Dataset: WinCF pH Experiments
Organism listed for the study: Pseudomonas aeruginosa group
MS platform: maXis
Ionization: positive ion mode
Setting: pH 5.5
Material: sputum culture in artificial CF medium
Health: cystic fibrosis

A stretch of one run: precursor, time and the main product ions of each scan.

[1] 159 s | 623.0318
Peak,mz,I(rel)
1,112.048,64
2,116.071,32
3,136.061,32
4,152.055,42
5,213.086,36
6,269.960,35
7,286.141,44
8,349.087,32
9,349.975,32
10,441.046,34
11,477.987,40
12,540.012,67
13,558.004,36
14,623.029,100

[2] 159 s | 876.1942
Peak,mz,I(rel)
1,112.051,15
2,126.055,25
3,148.889,15
4,152.057,100
5,161.059,28
6,207.074,12
7,225.092,20
8,233.076,14
9,305.053,25
10,403.087,11
11,484.058,12
12,538.509,14
13,649.645,13
14,793.375,13

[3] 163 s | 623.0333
Peak,mz,I(rel)
1,189.085,53
2,286.136,52
3,323.156,32
4,329.959,32
5,352.949,29
6,380.686,31
7,451.236,34
8,456.201,32
9,475.992,31
10,477.989,38
11,540.008,43
12,540.084,32
13,601.957,43
14,623.030,100

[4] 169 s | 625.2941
Peak,mz,I(rel)
1,116.084,11
2,126.053,11
3,187.072,13
4,213.123,10
5,237.151,10
6,303.216,11
7,328.134,11
8,350.112,11
9,362.013,12
10,368.353,11
11,541.812,14
12,566.106,11
13,622.029,100
14,623.031,29

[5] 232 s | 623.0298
Peak,mz,I(rel)
1,195.117,20
2,201.093,16
3,229.093,19
4,274.141,23
5,331.908,22
6,364.962,17
7,371.190,16
8,378.455,19
9,413.989,16
10,475.967,18
11,477.993,17
12,523.276,19
13,540.017,35
14,623.034,100

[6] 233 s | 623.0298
Peak,mz,I(rel)
1,159.087,23
2,227.088,26
3,229.150,41
4,247.992,28
5,269.924,25
6,274.137,25
7,352.930,25
8,382.219,30
9,468.098,25
10,477.980,29
11,518.096,26
12,540.005,66
13,558.014,38
14,623.033,100

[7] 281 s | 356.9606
Peak,mz,I(rel)
1,47.998,10
2,97.013,11
3,105.035,35
4,106.035,11
5,107.054,11
6,118.085,10
7,120.021,33
8,138.028,12
9,148.090,10
10,168.995,100
11,170.990,11
12,195.077,29
13,212.083,10
14,215.017,11

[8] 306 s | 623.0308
Peak,mz,I(rel)
1,240.940,30
2,259.082,27
3,270.989,28
4,302.140,26
5,315.988,26
6,331.039,28
7,415.995,28
8,438.174,27
9,449.007,38
10,477.996,69
11,540.003,52
12,540.476,27
13,558.024,33
14,623.026,100

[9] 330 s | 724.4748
Peak,mz,I(rel)
1,164.922,7
2,201.121,7
3,217.071,8
4,281.952,8
5,293.142,11
6,305.290,9
7,311.275,7
8,437.193,100
9,438.193,40
10,439.200,9
11,453.180,7
12,491.240,8
13,555.136,7
14,623.006,7

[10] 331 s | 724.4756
Peak,mz,I(rel)
1,238.196,9
2,289.181,10
3,335.225,11
4,336.210,8
5,337.235,11
6,362.949,10
7,367.024,9
8,433.204,9
9,437.195,100
10,438.197,45
11,438.395,8
12,439.199,8
13,447.133,9
14,447.915,8

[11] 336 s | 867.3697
Peak,mz,I(rel)
1,219.252,2
2,228.868,2
3,250.191,2
4,268.277,2
5,415.211,2
6,437.190,6
7,438.196,2
8,451.062,2
9,453.167,100
10,453.251,4
11,454.169,30
12,455.167,14
13,456.192,4
14,656.930,2

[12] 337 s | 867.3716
Peak,mz,I(rel)
1,255.314,3
2,327.127,3
3,333.003,3
4,402.675,4
5,437.202,4
6,437.284,3
7,452.935,4
8,453.040,4
9,453.166,100
10,453.264,4
11,453.501,3
12,454.172,18
13,455.167,13
14,456.171,5

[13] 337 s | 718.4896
Peak,mz,I(rel)
1,153.051,6
2,155.005,5
3,204.859,6
4,287.271,6
5,302.264,9
6,304.284,100
7,305.289,12
8,306.287,8
9,310.112,6
10,320.094,6
11,323.842,6
12,437.189,15
13,451.688,6
14,548.738,5

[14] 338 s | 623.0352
Peak,mz,I(rel)
1,119.089,47
2,129.111,43
3,208.136,35
4,268.265,41
5,337.107,36
6,343.123,38
7,437.206,66
8,438.200,38
9,445.843,38
10,532.994,37
11,540.020,36
12,543.036,46
13,561.326,36
14,623.033,100

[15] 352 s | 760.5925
Peak,mz,I(rel)
1,176.065,13
2,184.074,100
3,185.071,11
4,204.081,15
5,262.881,12
6,345.165,12
7,353.195,13
8,371.186,11
9,437.196,30
10,439.186,11
11,442.968,12
12,488.191,14
13,620.459,11
14,622.024,12

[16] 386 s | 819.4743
Peak,mz,I(rel)
1,84.030,7
2,124.996,6
3,184.073,100
4,185.078,16
5,186.073,7
6,205.087,6
7,321.147,6
8,344.146,7
9,421.232,81
10,421.298,13
11,422.236,13
12,423.242,6
13,504.429,6
14,707.347,8

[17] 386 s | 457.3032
Peak,mz,I(rel)
1,127.147,87
2,162.103,83
3,174.055,94
4,175.031,84
5,180.967,87
6,201.048,81
7,217.018,94
8,235.129,90
9,245.189,96
10,251.019,84
11,327.170,87
12,339.278,90
13,371.178,100
14,451.193,84

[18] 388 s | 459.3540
Peak,mz,I(rel)
1,111.049,9
2,119.082,8
3,165.093,9
4,179.090,9
5,189.158,9
6,245.145,9
7,331.068,9
8,343.220,9
9,345.180,9
10,377.145,10
11,413.193,11
12,417.231,10
13,419.260,12
14,459.353,100

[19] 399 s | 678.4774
Peak,mz,I(rel)
1,131.068,15
2,133.086,54
3,147.085,11
4,149.095,10
5,177.112,20
6,184.072,100
7,221.136,18
8,247.202,15
9,291.233,15
10,335.125,13
11,365.281,12
12,393.253,10
13,536.510,13
14,678.476,11

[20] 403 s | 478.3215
Peak,mz,I(rel)
1,103.077,9
2,111.112,7
3,151.085,7
4,155.023,8
5,201.968,7
6,252.145,7
7,261.301,7
8,265.265,8
9,289.100,7
10,341.306,35
11,364.272,7
12,365.278,8
13,422.739,7
14,478.322,100

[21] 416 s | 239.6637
Peak,mz,I(rel)
1,46.052,20
2,109.102,18
3,111.123,24
4,121.102,18
5,137.072,19
6,149.071,19
7,154.115,39
8,165.098,22
9,182.089,21
10,190.099,18
11,203.116,31
12,204.118,67
13,212.095,19
14,218.134,100

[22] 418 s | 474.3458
Peak,mz,I(rel)
1,118.098,30
2,155.937,29
3,209.158,30
4,219.008,32
5,273.177,35
6,316.190,30
7,319.214,30
8,329.194,61
9,335.871,30
10,340.330,40
11,346.337,28
12,350.284,29
13,422.784,34
14,474.350,100

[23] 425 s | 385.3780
Peak,mz,I(rel)
1,140.927,14
2,149.078,15
3,149.096,13
4,184.070,12
5,218.981,12
6,263.199,13
7,265.267,12
8,317.169,12
9,321.200,13
10,324.185,14
11,324.325,100
12,325.209,13
13,325.327,31
14,366.364,14

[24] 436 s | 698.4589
Peak,mz,I(rel)
1,48.988,9
2,184.074,100
3,185.082,14
4,247.116,9
5,270.327,9
6,285.058,10
7,335.299,9
8,347.207,10
9,349.206,10
10,367.221,10
11,371.255,10
12,373.115,11
13,376.322,10
14,676.961,10

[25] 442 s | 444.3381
Peak,mz,I(rel)
1,118.087,67
2,130.061,66
3,162.954,76
4,184.070,68
5,184.112,72
6,198.909,66
7,203.088,63
8,240.034,76
9,241.230,71
10,337.198,70
11,341.232,61
12,377.338,64
13,436.071,64
14,444.340,100

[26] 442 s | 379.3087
Peak,mz,I(rel)
1,95.093,15
2,102.044,17
3,105.070,15
4,109.100,16
5,116.065,13
6,182.078,18
7,184.070,17
8,184.104,13
9,188.090,15
10,207.079,17
11,229.124,12
12,257.099,14
13,264.264,39
14,379.306,100

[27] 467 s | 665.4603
Peak,mz,I(rel)
1,184.073,24
2,190.077,18
3,204.081,15
4,226.894,14
5,264.270,19
6,304.267,59
7,306.269,15
8,330.270,16
9,341.265,15
10,384.192,100
11,385.193,34
12,385.236,14
13,385.267,24
14,503.508,21

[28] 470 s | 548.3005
Peak,mz,I(rel)
1,119.086,100
2,120.088,17
3,123.045,10
4,129.059,12
5,133.069,11
6,135.083,19
7,263.128,27
8,265.268,10
9,270.287,9
10,307.161,9
11,307.746,12
12,393.281,9
13,469.226,10
14,504.313,10

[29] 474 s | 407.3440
Peak,mz,I(rel)
1,98.981,8
2,132.986,8
3,137.067,8
4,157.018,9
5,183.097,11
6,184.076,23
7,223.131,11
8,227.058,9
9,251.044,9
10,264.270,13
11,306.221,8
12,315.197,9
13,402.870,9
14,407.344,100

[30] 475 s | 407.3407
Peak,mz,I(rel)
1,116.056,12
2,125.006,10
3,147.121,8
4,151.143,8
5,155.086,8
6,170.977,9
7,182.084,11
8,184.069,21
9,185.077,8
10,264.267,9
11,264.278,9
12,265.268,10
13,405.313,9
14,407.339,100

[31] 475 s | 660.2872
Peak,mz,I(rel)
1,247.250,30
2,259.078,28
3,264.270,70
4,265.271,45
5,280.257,33
6,280.302,33
7,347.256,34
8,353.198,28
9,376.314,46
10,502.495,43
11,520.511,71
12,521.514,39
13,522.493,30
14,660.287,100

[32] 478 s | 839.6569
Peak,mz,I(rel)
1,150.102,8
2,184.073,100
3,185.078,22
4,249.242,8
5,327.370,9
6,367.144,9
7,376.318,9
8,425.357,8
9,467.211,8
10,485.260,10
11,677.745,9
12,782.617,9
13,836.644,10
14,839.654,11

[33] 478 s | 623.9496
Peak,mz,I(rel)
1,117.090,11
2,177.110,21
3,178.106,11
4,184.072,26
5,185.068,12
6,205.126,11
7,221.135,12
8,242.092,12
9,250.171,12
10,272.234,14
11,309.201,13
12,333.273,12
13,339.136,11
14,622.028,100

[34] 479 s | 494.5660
Peak,mz,I(rel)
1,109.110,11
2,110.069,13
3,132.100,10
4,155.010,15
5,173.102,12
6,215.127,15
7,233.182,11
8,239.240,10
9,244.259,11
10,250.173,15
11,313.262,11
12,332.183,11
13,449.290,11
14,494.570,100

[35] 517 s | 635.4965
Peak,mz,I(rel)
1,133.080,9
2,187.097,10
3,221.175,11
4,236.160,16
5,242.084,11
6,250.179,100
7,251.179,38
8,265.203,10
9,298.246,9
10,302.141,11
11,363.278,11
12,365.221,14
13,400.385,9
14,453.413,9

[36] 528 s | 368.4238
Peak,mz,I(rel)
1,107.103,10
2,113.057,10
3,137.139,10
4,141.075,9
5,146.070,8
6,201.925,13
7,245.270,9
8,249.779,11
9,262.117,10
10,324.181,9
11,324.314,9
12,366.297,10
13,366.425,9
14,368.424,100

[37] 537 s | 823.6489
Peak,mz,I(rel)
1,142.835,14
2,146.991,14
3,184.073,100
4,186.078,24
5,206.041,15
6,264.263,14
7,346.211,15
8,424.387,13
9,495.570,17
10,550.527,16
11,646.603,14
12,762.574,18
13,766.496,14
14,823.644,28

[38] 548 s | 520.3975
Peak,mz,I(rel)
1,121.089,13
2,132.103,14
3,163.114,13
4,163.150,12
5,171.808,14
6,183.170,13
7,254.246,100
8,255.249,32
9,256.296,12
10,263.119,13
11,349.206,12
12,518.470,12
13,518.600,13
14,520.400,52

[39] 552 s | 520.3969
Peak,mz,I(rel)
1,97.104,9
2,104.111,7
3,111.123,10
4,159.115,7
5,207.161,7
6,221.110,7
7,254.247,100
8,255.249,21
9,267.146,12
10,277.249,7
11,366.691,7
12,463.306,7
13,477.396,8
14,520.400,45

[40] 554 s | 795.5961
Peak,mz,I(rel)
1,138.067,16
2,153.053,23
3,184.074,38
4,221.148,16
5,222.159,33
6,223.161,15
7,237.146,60
8,250.148,14
9,251.162,100
10,252.165,33
11,254.143,12
12,267.159,32
13,409.290,20
14,410.291,14

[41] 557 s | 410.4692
Peak,mz,I(rel)
1,98.977,10
2,123.113,10
3,158.151,10
4,170.182,11
5,200.230,9
6,205.191,10
7,225.094,14
8,238.836,12
9,254.239,9
10,264.276,13
11,347.253,9
12,393.231,12
13,405.349,9
14,410.471,100

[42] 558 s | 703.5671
Peak,mz,I(rel)
1,117.092,9
2,184.072,100
3,185.072,10
4,223.064,12
5,297.079,11
6,300.063,7
7,355.068,15
8,356.060,7
9,357.079,10
10,359.028,14
11,371.100,11
12,372.091,9
13,373.093,10
14,561.473,7

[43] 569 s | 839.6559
Peak,mz,I(rel)
1,162.014,14
2,184.073,100
3,207.998,12
4,250.179,12
5,321.222,13
6,357.281,13
7,360.305,12
8,361.278,11
9,442.291,18
10,459.382,12
11,460.168,12
12,722.538,13
13,783.545,13
14,836.612,13

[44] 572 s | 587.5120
Peak,mz,I(rel)
1,125.099,17
2,135.078,14
3,250.174,100
4,251.180,26
5,255.142,13
6,255.236,13
7,286.318,14
8,352.113,20
9,416.383,18
10,545.347,32
11,583.313,15
12,585.480,14
13,585.608,15
14,587.516,12

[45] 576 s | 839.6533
Peak,mz,I(rel)
1,155.072,10
2,180.115,10
3,183.934,11
4,184.072,100
5,208.000,16
6,411.364,11
7,418.359,10
8,455.298,13
9,780.601,14
10,780.689,11
11,781.586,10
12,782.566,13
13,837.671,12
14,839.650,14

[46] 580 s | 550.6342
Peak,mz,I(rel)
1,254.280,39
2,268.288,33
3,282.280,26
4,283.278,44
5,307.113,47
6,363.176,71
7,364.175,35
8,419.237,74
9,492.553,27
10,493.536,29
11,497.281,100
12,497.332,31
13,548.433,38
14,548.493,28

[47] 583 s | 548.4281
Peak,mz,I(rel)
1,267.153,29
2,279.242,10
3,282.280,100
4,283.277,28
5,284.253,11
6,284.286,16
7,284.330,10
8,319.223,12
9,363.170,16
10,364.183,11
11,439.911,12
12,457.455,13
13,492.548,17
14,548.426,53

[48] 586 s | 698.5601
Peak,mz,I(rel)
1,119.089,9
2,166.119,9
3,177.135,8
4,184.073,100
5,190.092,8
6,240.238,9
7,247.067,9
8,252.123,8
9,264.265,20
10,282.270,9
11,286.309,9
12,485.193,9
13,506.484,11
14,520.515,14

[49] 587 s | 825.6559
Peak,mz,I(rel)
1,104.105,14
2,141.887,12
3,151.147,12
4,184.075,100
5,186.073,12
6,255.229,12
7,349.303,12
8,510.579,14
9,511.356,12
10,538.597,12
11,687.640,12
12,821.596,12
13,823.555,18
14,823.651,14

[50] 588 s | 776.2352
Peak,mz,I(rel)
1,184.075,33
2,223.066,32
3,281.052,16
4,297.082,21
5,299.062,31
6,355.072,100
7,356.070,30
8,359.030,24
9,371.104,57
10,372.106,30
11,373.098,19
12,429.091,35
13,431.095,16
14,445.124,26

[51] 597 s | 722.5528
Peak,mz,I(rel)
1,184.073,81
2,233.201,15
3,291.243,14
4,391.839,15
5,527.364,17
6,542.493,76
7,543.500,16
8,558.330,17
9,579.555,17
10,617.719,20
11,666.482,100
12,679.435,15
13,720.631,20
14,722.558,74

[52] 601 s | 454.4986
Peak,mz,I(rel)
1,111.079,13
2,173.087,14
3,173.988,12
4,187.035,100
5,188.051,13
6,195.134,13
7,212.229,12
8,226.250,26
9,230.249,24
10,251.111,13
11,436.494,19
12,438.500,12
13,452.520,30
14,454.503,66

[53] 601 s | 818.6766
Peak,mz,I(rel)
1,119.046,10
2,133.086,11
3,147.049,9
4,169.202,7
5,184.075,100
6,184.130,9
7,185.079,13
8,189.098,8
9,207.092,7
10,265.265,7
11,510.561,11
12,538.597,16
13,539.600,9
14,816.623,6

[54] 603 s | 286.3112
Peak,mz,I(rel)
1,123.063,21
2,124.089,17
3,134.940,20
4,135.111,20
5,146.062,38
6,147.066,28
7,161.137,18
8,175.064,100
9,186.054,62
10,188.072,26
11,190.085,20
12,193.077,17
13,200.072,26
14,201.071,19

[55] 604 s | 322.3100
Peak,mz,I(rel)
1,96.045,11
2,97.054,14
3,110.055,13
4,119.089,12
5,124.075,14
6,133.110,13
7,166.045,11
8,194.153,10
9,200.131,12
10,266.118,11
11,267.117,11
12,275.129,11
13,320.308,11
14,322.311,100

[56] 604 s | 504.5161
Peak,mz,I(rel)
1,90.120,11
2,109.104,13
3,124.089,12
4,127.114,13
5,129.064,12
6,249.225,14
7,273.187,15
8,284.290,13
9,312.336,15
10,341.241,12
11,459.358,14
12,477.366,13
13,502.518,19
14,504.515,100

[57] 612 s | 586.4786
Peak,mz,I(rel)
1,81.980,9
2,111.087,10
3,113.061,9
4,123.048,11
5,127.145,9
6,158.962,10
7,185.146,10
8,250.107,9
9,255.229,11
10,288.320,13
11,582.579,12
12,583.606,16
13,584.605,15
14,586.480,100

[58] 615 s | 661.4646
Peak,mz,I(rel)
1,126.105,16
2,204.922,14
3,207.065,18
4,225.077,21
5,243.086,26
6,272.264,16
7,335.233,22
8,438.507,17
9,538.604,24
10,549.343,18
11,658.637,16
12,659.518,24
13,659.627,22
14,661.465,100

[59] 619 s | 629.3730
Peak,mz,I(rel)
1,131.075,5
2,184.172,5
3,192.078,5
4,221.140,5
5,234.127,5
6,246.233,5
7,272.284,5
8,313.263,8
9,317.209,9
10,373.242,6
11,492.205,5
12,575.505,5
13,627.557,6
14,629.377,100

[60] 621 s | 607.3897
Peak,mz,I(rel)
1,123.087,17
2,123.123,18
3,167.189,19
4,199.164,22
5,213.150,16
6,255.224,17
7,282.312,100
8,283.329,18
9,284.295,28
10,495.268,41
11,520.579,22
12,551.335,31
13,604.588,26
14,605.585,36

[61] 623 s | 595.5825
Peak,mz,I(rel)
1,133.087,13
2,173.078,12
3,213.123,13
4,225.190,12
5,232.009,13
6,253.273,15
7,264.264,100
8,265.271,13
9,282.276,16
10,282.317,13
11,459.451,13
12,492.553,18
13,493.541,20
14,538.600,15

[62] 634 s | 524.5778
Peak,mz,I(rel)
1,238.251,9
2,250.253,18
3,252.266,8
4,254.286,14
5,255.291,9
6,268.263,7
7,268.298,11
8,282.316,18
9,283.317,6
10,322.344,15
11,506.559,9
12,522.597,87
13,522.677,7
14,524.579,100

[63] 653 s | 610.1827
Peak,mz,I(rel)
1,109.103,19
2,149.040,33
3,167.057,21
4,239.095,56
5,240.264,22
6,281.055,18
7,282.314,100
8,283.317,19
9,285.004,35
10,299.056,33
11,300.062,21
12,355.067,86
13,356.065,36
14,357.058,18

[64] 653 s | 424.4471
Peak,mz,I(rel)
1,101.060,10
2,116.107,10
3,137.127,12
4,148.113,10
5,168.165,11
6,186.186,11
7,200.202,15
8,228.230,16
9,256.257,14
10,260.198,11
11,263.076,10
12,284.299,11
13,298.308,11
14,424.449,100

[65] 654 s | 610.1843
Peak,mz,I(rel)
1,167.059,15
2,221.095,17
3,239.091,21
4,240.103,15
5,241.098,19
6,260.159,18
7,265.290,14
8,282.076,21
9,282.315,100
10,283.319,28
11,299.054,36
12,355.073,88
13,356.076,20
14,520.570,13

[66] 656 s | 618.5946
Peak,mz,I(rel)
1,125.084,13
2,135.011,14
3,152.147,13
4,231.180,13
5,282.262,15
6,282.296,15
7,284.298,13
8,291.242,14
9,342.299,19
10,557.454,20
11,558.464,15
12,560.496,25
13,575.456,15
14,618.593,100

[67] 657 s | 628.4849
Peak,mz,I(rel)
1,119.088,12
2,125.133,12
3,152.081,11
4,158.098,11
5,218.149,11
6,231.820,11
7,301.328,12
8,302.063,11
9,377.263,12
10,521.348,13
11,560.497,100
12,561.498,50
13,562.507,12
14,569.443,11

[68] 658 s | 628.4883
Peak,mz,I(rel)
1,97.102,10
2,133.084,8
3,136.073,7
4,158.091,8
5,293.255,9
6,321.190,8
7,325.296,8
8,341.295,8
9,495.535,7
10,543.507,7
11,560.504,100
12,561.507,40
13,562.506,10
14,626.674,10

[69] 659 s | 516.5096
Peak,mz,I(rel)
1,118.085,8
2,124.090,19
3,149.037,7
4,173.178,9
5,191.134,9
6,242.913,7
7,252.271,24
8,256.287,8
9,264.269,100
10,282.276,29
11,459.468,9
12,513.525,15
13,513.575,8
14,514.528,26

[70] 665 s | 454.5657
Peak,mz,I(rel)
1,127.128,35
2,163.175,35
3,194.229,34
4,198.248,34
5,202.247,53
6,226.284,67
7,230.277,100
8,237.227,34
9,258.317,70
10,286.352,41
11,293.218,37
12,348.335,38
13,383.951,38
14,438.429,38

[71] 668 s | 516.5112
Peak,mz,I(rel)
1,135.002,17
2,150.096,17
3,151.147,19
4,175.152,17
5,219.115,19
6,255.251,19
7,258.277,16
8,271.109,17
9,374.204,16
10,500.493,18
11,511.281,17
12,513.572,33
13,514.537,100
14,516.517,25

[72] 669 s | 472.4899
Peak,mz,I(rel)
1,124.082,18
2,128.079,11
3,130.130,12
4,182.966,13
5,185.156,15
6,216.159,13
7,227.251,11
8,323.100,12
9,400.931,15
10,461.543,11
11,469.532,12
12,470.383,28
13,470.542,19
14,472.487,100

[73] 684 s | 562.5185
Peak,mz,I(rel)
1,124.087,26
2,129.075,20
3,166.093,17
4,225.220,17
5,264.266,21
6,281.249,18
7,283.316,18
8,291.233,17
9,292.207,18
10,510.569,38
11,546.594,18
12,559.423,19
13,560.573,23
14,562.517,100

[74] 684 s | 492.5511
Peak,mz,I(rel)
1,125.096,33
2,125.138,26
3,132.085,28
4,162.136,29
5,179.175,31
6,226.254,25
7,231.087,25
8,242.292,40
9,251.205,25
10,254.289,25
11,450.341,25
12,455.757,32
13,490.526,29
14,492.545,100

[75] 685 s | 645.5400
Peak,mz,I(rel)
1,124.099,10
2,131.069,13
3,258.991,10
4,264.269,9
5,282.272,10
6,285.269,13
7,361.277,15
8,466.525,13
9,466.564,10
10,629.027,9
11,642.646,10
12,643.542,14
13,643.580,14
14,645.540,100

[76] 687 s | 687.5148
Peak,mz,I(rel)
1,124.088,20
2,133.082,13
3,219.201,13
4,225.043,21
5,283.281,15
6,313.272,13
7,326.310,14
8,480.543,14
9,562.512,14
10,619.525,100
11,620.532,16
12,685.427,23
13,685.480,13
14,685.570,15

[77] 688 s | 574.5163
Peak,mz,I(rel)
1,133.087,10
2,165.087,10
3,248.214,11
4,255.291,9
5,260.171,11
6,310.213,9
7,330.251,10
8,393.213,9
9,565.392,9
10,571.511,15
11,572.559,10
12,572.585,14
13,572.670,9
14,574.517,100

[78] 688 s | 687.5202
Peak,mz,I(rel)
1,149.105,18
2,169.065,20
3,343.295,18
4,355.066,29
5,359.026,20
6,361.042,20
7,431.081,41
8,432.090,21
9,466.546,19
10,489.492,21
11,619.524,100
12,620.527,38
13,685.428,59
14,685.551,22

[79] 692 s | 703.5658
Peak,mz,I(rel)
1,123.080,8
2,125.004,8
3,151.146,8
4,169.052,8
5,184.072,100
6,226.256,8
7,282.249,8
8,283.260,10
9,432.095,8
10,466.522,10
11,501.393,8
12,605.546,8
13,645.530,10
14,657.602,8

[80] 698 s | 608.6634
Peak,mz,I(rel)
1,196.125,27
2,213.111,18
3,264.268,54
4,265.273,25
5,282.282,22
6,282.314,100
7,283.260,45
8,283.315,46
9,284.287,50
10,521.573,22
11,522.579,29
12,538.591,43
13,605.586,20
14,606.484,21

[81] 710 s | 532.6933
Peak,mz,I(rel)
1,110.090,13
2,121.018,12
3,164.101,12
4,165.160,12
5,189.074,13
6,259.225,13
7,321.369,12
8,377.406,12
9,529.550,13
10,529.697,35
11,530.544,17
12,530.681,13
13,530.716,21
14,532.695,100

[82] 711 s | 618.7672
Peak,mz,I(rel)
1,121.096,10
2,124.121,12
3,166.143,20
4,167.156,19
5,205.185,12
6,219.178,13
7,283.336,34
8,337.910,15
9,342.350,13
10,359.314,11
11,520.708,10
12,574.580,12
13,616.751,19
14,618.770,100

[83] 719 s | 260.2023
Peak,mz,I(rel)
1,91.072,4
2,130.082,5
3,146.080,12
4,147.088,17
5,174.075,7
6,175.089,100
7,176.095,21
8,186.078,4
9,188.099,20
10,189.106,10
11,200.137,6
12,208.086,4
13,224.126,5
14,260.202,84

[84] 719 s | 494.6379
Peak,mz,I(rel)
1,221.148,19
2,226.288,21
3,254.319,100
4,255.319,35
5,261.156,18
6,268.336,15
7,289.189,15
8,309.174,19
9,365.346,17
10,373.261,16
11,373.334,16
12,374.245,15
13,468.416,18
14,492.458,18

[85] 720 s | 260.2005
Peak,mz,I(rel)
1,108.955,4
2,117.997,4
3,130.087,4
4,146.082,9
5,147.086,11
6,148.087,6
7,162.075,7
8,175.086,100
9,176.091,18
10,176.124,4
11,186.088,5
12,188.096,20
13,189.101,10
14,260.200,65

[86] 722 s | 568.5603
Peak,mz,I(rel)
1,252.268,12
2,253.278,4
3,254.280,5
4,264.266,100
5,265.269,25
6,282.277,22
7,282.311,17
8,283.282,13
9,283.317,5
10,284.286,5
11,284.321,4
12,310.309,6
13,311.292,6
14,510.552,6

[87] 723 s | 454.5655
Peak,mz,I(rel)
1,103.088,10
2,127.166,11
3,191.058,12
4,198.249,29
5,226.284,100
6,230.281,34
7,231.287,15
8,255.320,28
9,258.318,36
10,282.353,19
11,286.350,14
12,400.845,11
13,452.151,12
14,452.544,11

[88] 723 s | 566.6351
Peak,mz,I(rel)
1,121.124,2
2,135.133,3
3,236.271,3
4,246.132,2
5,252.305,8
6,253.308,4
7,254.288,2
8,264.307,100
9,265.311,30
10,281.335,3
11,282.319,14
12,283.322,3
13,292.338,3
14,311.335,3

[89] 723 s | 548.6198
Peak,mz,I(rel)
1,127.150,12
2,203.208,14
3,207.089,12
4,247.287,12
5,252.302,12
6,264.065,12
7,264.305,100
8,265.306,28
9,282.321,22
10,283.317,17
11,491.488,13
12,510.651,18
13,546.608,23
14,546.646,21

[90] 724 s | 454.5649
Peak,mz,I(rel)
1,101.080,12
2,111.137,12
3,198.252,21
4,202.247,14
5,208.152,9
6,226.287,100
7,230.282,33
8,231.288,15
9,254.321,71
10,258.318,47
11,275.198,10
12,386.922,14
13,436.405,11
14,452.553,32

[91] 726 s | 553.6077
Peak,mz,I(rel)
1,88.090,14
2,111.129,16
3,226.261,31
4,254.282,46
5,255.293,19
6,264.268,15
7,270.315,21
8,282.314,100
9,492.547,17
10,506.570,15
11,550.626,24
12,550.720,15
13,551.578,14
14,553.600,16
